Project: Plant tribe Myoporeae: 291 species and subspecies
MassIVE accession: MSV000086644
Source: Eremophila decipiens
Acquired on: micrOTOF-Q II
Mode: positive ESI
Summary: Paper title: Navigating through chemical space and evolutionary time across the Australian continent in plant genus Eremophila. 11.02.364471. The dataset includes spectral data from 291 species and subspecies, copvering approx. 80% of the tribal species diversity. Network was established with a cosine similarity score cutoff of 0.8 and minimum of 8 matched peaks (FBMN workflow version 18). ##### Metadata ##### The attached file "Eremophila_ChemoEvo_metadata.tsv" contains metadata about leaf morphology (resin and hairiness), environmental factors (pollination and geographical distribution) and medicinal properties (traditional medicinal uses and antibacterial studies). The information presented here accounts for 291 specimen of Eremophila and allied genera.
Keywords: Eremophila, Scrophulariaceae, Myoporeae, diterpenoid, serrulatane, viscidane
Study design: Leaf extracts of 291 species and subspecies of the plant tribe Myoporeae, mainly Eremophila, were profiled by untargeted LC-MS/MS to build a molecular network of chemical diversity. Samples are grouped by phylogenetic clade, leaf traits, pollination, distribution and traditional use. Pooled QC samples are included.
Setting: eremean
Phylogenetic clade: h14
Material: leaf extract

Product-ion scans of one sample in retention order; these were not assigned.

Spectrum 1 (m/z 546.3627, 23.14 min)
[393.2285] 9
[377.2192] 5
[376.2227] 26
[375.2191] 100
[358.2104] 13
[357.2079] 53
[334.2092] 12
[333.2078] 41
[316.2092] 5
[315.1980] 17
[264.0924] 7
[263.0920] 35
[221.0827] 11
[138.1387] 8
[137.1335] 54
[81.0699] 26
[79.0528] 4

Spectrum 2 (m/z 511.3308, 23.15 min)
[376.2166] 27
[375.2159] 100
[357.2035] 12
[227.0794] 11

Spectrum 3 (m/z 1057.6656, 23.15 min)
[530.3582] 27
[529.3557] 77
[512.3535] 6
[511.3401] 13
[394.2302] 21
[393.2269] 100
[376.2233] 11
[375.2166] 42

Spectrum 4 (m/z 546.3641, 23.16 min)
[393.2276] 7
[377.2301] 5
[376.2221] 25
[375.2174] 100
[358.2091] 10
[357.2070] 51
[334.2078] 5
[333.2089] 27
[315.1950] 12
[264.0926] 6
[263.0932] 32
[221.0799] 12
[137.1340] 36
[81.0705] 22

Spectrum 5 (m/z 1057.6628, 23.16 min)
[531.3607] 4
[530.3553] 19
[529.3524] 72
[511.3428] 15
[395.2349] 4
[394.2348] 24
[393.2267] 100
[376.2210] 9
[375.2152] 43
[333.2048] 5
[137.1301] 6

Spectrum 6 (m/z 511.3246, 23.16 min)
[481.8604] 10
[377.2480] 12
[376.2202] 31
[375.2213] 100
[344.9852] 10
[245.1077] 11
[137.1350] 11

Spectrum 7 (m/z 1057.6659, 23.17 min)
[531.3687] 4
[530.3589] 27
[529.3538] 68
[512.3485] 6
[511.3437] 16
[394.2340] 15
[393.2293] 100
[376.2221] 8
[375.2179] 47
[137.1320] 4

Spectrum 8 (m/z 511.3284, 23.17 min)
[376.2192] 19
[375.2167] 100
[137.1318] 12
[81.0675] 10

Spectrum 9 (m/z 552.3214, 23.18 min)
[417.2053] 6
[416.2100] 31
[415.3585] 6
[415.2101] 100
[398.2004] 5
[397.2022] 23

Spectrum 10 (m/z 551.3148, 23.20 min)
[416.2183] 23
[415.2097] 100
[398.2016] 11
[397.2020] 24

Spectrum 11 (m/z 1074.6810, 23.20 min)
[880.8890] 5
[801.7197] 4
[548.3756] 4
[547.3817] 20
[546.3854] 57
[531.3519] 5
[530.3626] 38
[529.5436] 4
[529.3518] 100
[511.3458] 10
[394.2385] 7
[393.2864] 8
[393.2253] 40
[376.2395] 4
[375.2180] 9

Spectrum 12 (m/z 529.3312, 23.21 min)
[376.2192] 21
[375.2176] 100
[359.2166] 5
[358.2101] 21
[357.2074] 84
[334.2153] 9
[333.2065] 51
[316.1952] 7
[315.2001] 36
[264.0951] 7
[263.0934] 54
[259.1353] 6
[245.0824] 5
[221.0824] 29
[138.1351] 13
[137.1329] 78
[82.0746] 6
[81.0704] 38
